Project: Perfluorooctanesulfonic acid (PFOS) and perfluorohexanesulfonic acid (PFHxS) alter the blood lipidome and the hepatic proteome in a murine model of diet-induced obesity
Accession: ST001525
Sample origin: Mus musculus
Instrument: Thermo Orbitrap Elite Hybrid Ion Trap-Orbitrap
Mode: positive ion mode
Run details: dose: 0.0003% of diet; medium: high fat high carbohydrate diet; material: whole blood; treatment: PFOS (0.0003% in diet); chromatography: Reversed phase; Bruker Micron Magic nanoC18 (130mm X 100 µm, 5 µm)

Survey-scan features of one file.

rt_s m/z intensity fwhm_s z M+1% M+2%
2295 1077.262 1.5e3 22 - - -
2297 633.369 8.9e3 68 2 63 -
2297 724.420 7.6e3 121 1 39 -
2297 699.910 6.8e3 66 - - -
2297 812.504 6.3e3 60 2 70 -
2297 636.368 5.9e3 118 2 65 -
2297 542.005 3.5e3 48 3 99 -
2297 647.892 3.4e3 75 - - -
2297 765.447 3.1e3 73 2 80 -
2297 812.473 2.7e3 95 2 104 -
2297 681.398 2.7e3 62 - - -
2297 832.008 2.4e3 54 2 126 -
2297 586.031 2.4e3 66 3 102 -
2297 589.845 2.4e3 32 - - -
2297 571.356 2.1e3 38 3 111 -
2297 509.300 1.9e3 29 - - -
2297 685.472 1.7e3 79 - - -
2297 783.184 1.6e3 35 - - -
2301 768.478 1.6e4 62 2 82 -
2301 677.395 1.1e4 62 2 65 -
2301 655.382 1.1e4 64 2 65 -
2301 699.929 7.3e3 121 2 62 -
2301 710.952 7.2e3 68 2 72 -
2301 721.942 6.9e3 123 2 75 -
2301 677.916 6.0e3 64 1 30 -
2301 669.404 5.6e3 68 1 42 -
2301 768.447 4.9e3 60 2 81 -
2301 787.982 4.8e3 62 2 79 -
2301 746.935 4.6e3 99 - - -
2301 810.599 4.1e3 217 - - -
2301 790.460 3.6e3 97 2 94 -
2301 757.957 3.2e3 66 - - -
2301 799.004 2.8e3 105 - - -
2301 625.879 2.6e3 62 - - -
2301 786.005 2.5e3 37 - - -
2301 419.227 1.9e3 41 - - -
2301 834.485 1.8e3 22 - - -
2303 636.400 2.4e4 75 2 70 -
2303 746.465 2.2e4 66 2 84 -
2303 592.373 1.2e4 70 2 56 -
2303 680.395 7.7e3 123 2 74 -
2303 721.421 7.2e3 62 2 73 -
2303 688.939 6.9e3 70 2 68 -
2303 702.408 6.9e3 128 2 86 -
2303 658.381 6.8e3 123 2 69 -
2303 754.978 6.7e3 64 2 75 -
2303 570.360 6.7e3 95 2 57 -
2303 691.417 6.4e3 68 - - -
2303 765.969 6.3e3 116 2 73 -
2303 732.965 6.3e3 68 1 34 -
2303 713.430 6.0e3 64 2 71 -
2303 735.442 4.7e3 73 2 80 -
2303 614.355 4.6e3 73 2 71 -
2303 741.478 4.0e3 62 2 81 -
2303 611.857 3.8e3 62 - - -
2303 776.991 3.7e3 64 2 88 -
2303 1133.650 3.6e3 104 1 69 -
2303 763.491 3.4e3 64 - - -
2303 527.664 3.4e3 81 - - -
2303 809.995 3.2e3 64 - - -
2303 764.434 2.8e3 82 - - -
2303 557.015 2.7e3 92 - - -
2303 634.392 2.7e3 111 - - -
2303 623.401 2.6e3 38 - - -
2303 787.459 2.5e3 41 - - -
2303 700.933 2.2e3 107 - - -
2303 895.509 1.9e3 43 - - -
2303 473.075 1.7e3 26 - - -
2303 791.995 1.7e3 21 - - -
2307 614.387 1.7e4 90 2 63 -
2307 699.408 9.8e3 66 - - -
2307 666.925 6.1e3 116 2 76 -
2307 743.434 5.4e3 62 2 84 -
2307 644.913 5.4e3 67 - - -
2307 647.390 4.6e3 70 - - -
2307 563.089 4.6e3 156 1 39 -
2307 603.364 2.5e3 93 2 80 -
2307 377.266 2.2e3 84 - - -
2307 807.517 2.2e3 34 - - -
2307 643.401 2.2e3 66 - - -
2307 372.243 2.0e3 55 - - -
2309 659.416 7.7e3 77 - - -
2309 743.956 6.9e3 121 2 75 -
2309 724.922 4.6e3 99 2 64 -
2309 807.457 4.3e3 61 1 39 -
2309 669.905 4.2e3 64 - - -
2309 757.455 4.1e3 66 - - -
2309 678.418 4.0e3 126 2 46 -
2309 703.943 3.8e3 64 - - -
2309 697.452 3.8e3 155 - - -
2309 791.494 3.6e3 70 - - -
2309 625.378 3.5e3 75 - - -
2309 814.551 3.3e3 43 - - -
2309 659.917 2.8e3 88 - - -
2309 761.200 2.5e3 182 - - -
2309 885.577 2.4e3 47 - - -
2309 863.532 2.4e3 39 - - -
2309 548.849 2.1e3 41 - - -
2309 799.505 2.1e3 34 - - -
2309 788.542 2.0e3 81 - - -
2309 768.552 1.8e3 38 - - -
2309 706.537 1.6e3 74 - - -
2314 494.324 6.3e3 42 - - -
2314 733.466 4.8e3 114 2 44 -
2314 655.902 4.2e3 134 - - -
2314 763.992 3.1e3 111 - - -
2314 851.482 2.9e3 165 - - -
2314 770.524 2.9e3 47 - - -
2314 600.887 2.7e3 79 - - -
2314 634.372 2.7e3 73 - - -
2314 357.260 2.1e3 23 - - -
2314 487.287 2.0e3 42 - - -
2314 369.122 1.5e3 107 - - -
2317 1001.572 5.9e3 92 - - -
2317 753.498 4.9e3 45 1 49 -
2317 797.524 4.7e3 51 1 55 -
2317 913.520 4.6e3 101 1 51 -
2317 775.480 3.9e3 47 - - -
2317 709.472 3.8e3 47 - - -
2317 841.550 3.4e3 47 - - -
2317 825.468 2.3e3 77 - - -
2317 665.446 2.1e3 39 - - -
2317 726.498 2.0e3 49 - - -
2317 499.274 1.8e3 55 - - -
2317 468.101 1.7e3 137 - - -
2317 1178.681 1.6e3 19 - - -
2320 731.454 3.8e3 51 - - -
2320 819.506 3.1e3 54 - - -
2320 687.428 3.1e3 45 - - -
2320 381.101 2.6e3 17 - - -
2322 858.576 2.5e3 59 - - -
2322 495.327 1.9e3 47 - - -
2324 568.339 1.0e4 39 1 31 22
2324 526.292 3.7e3 34 - - -
2324 765.155 3.4e3 226 1 62 -
2324 550.329 2.5e3 55 - - -
2324 639.088 2.1e3 99 - - -
2324 508.282 1.9e3 9 - - -
2324 782.994 1.8e3 52 - - -
2324 790.536 1.5e3 62 - - -
2326 762.197 1.9e3 246 - - -
2326 686.504 1.4e3 29 - - -
2329 549.021 1.1e4 357 - - -
2329 506.359 1.6e3 47 - - -
2331 782.187 2.5e3 207 1 64 -
2331 627.534 1.9e3 160 - - -
2331 768.552 1.5e3 114 - - -
2333 520.339 4.0e3 42 1 34 -
2333 551.018 3.3e3 384 - - -
2333 371.327 3.2e3 22 - - -
2333 502.328 2.9e3 37 - - -
2333 531.117 2.1e3 47 - - -
2333 673.431 1.8e3 35 - - -
2333 469.098 1.6e3 79 - - -
2333 766.537 1.3e3 58 - - -
2335 476.313 2.6e3 52 - - -
2335 542.321 1.6e3 21 - - -
2335 730.529 1.4e3 33 - - -
2335 496.339 1.3e3 26 - - -
2335 362.913 1.3e3 47 - - -
2335 478.329 1.2e3 30 - - -
2335 415.357 1.1e3 58 - - -
2338 502.292 6.0e3 51 1 29 -
2338 484.282 3.0e3 20 - - -
2338 524.274 3.0e3 13 - - -
2338 478.212 2.7e3 39 - - -
2338 393.309 2.0e3 21 - - -
2340 381.101 2.4e3 15 - - -
2340 853.247 2.0e3 55 - - -
2340 364.261 1.9e3 96 - - -
2340 436.197 1.3e3 58 - - -
2342 397.041 3.6e3 13 - - -
2342 739.470 1.5e3 58 - - -
2342 765.524 1.0e3 18 - - -
2344 497.247 4.7e3 39 1 38 -
2344 453.140 3.5e3 71 - - -
2344 525.278 1.5e3 30 - - -
2344 778.229 1.3e3 70 - - -
2346 625.306 2.2e3 43 1 53 -
2346 397.078 2.2e3 41 - - -
2346 813.683 1.3e3 53 - - -
2346 605.136 1.2e3 84 - - -
2348 380.135 8.2e3 12 - - -
2348 421.216 2.9e3 43 - - -
2348 735.486 2.6e3 42 1 55 -
2348 419.201 1.8e3 61 - - -
2348 612.168 1.7e3 98 - - -
2348 752.514 1.7e3 9 - - -
2348 779.512 1.6e3 32 - - -
2348 547.058 1.4e3 37 - - -
2348 493.049 1.2e3 44 - - -
2348 915.191 1.1e3 80 - - -
2348 654.124 9.8e2 24 - - -
2350 691.460 3.2e3 42 - - -
2350 566.320 2.6e3 45 - - -
2350 413.057 1.7e3 38 - - -
2350 757.468 1.6e3 9 - - -
2350 529.138 1.5e3 153 - - -
2350 455.313 1.3e3 45 - - -
2350 783.166 1.0e3 40 - - -
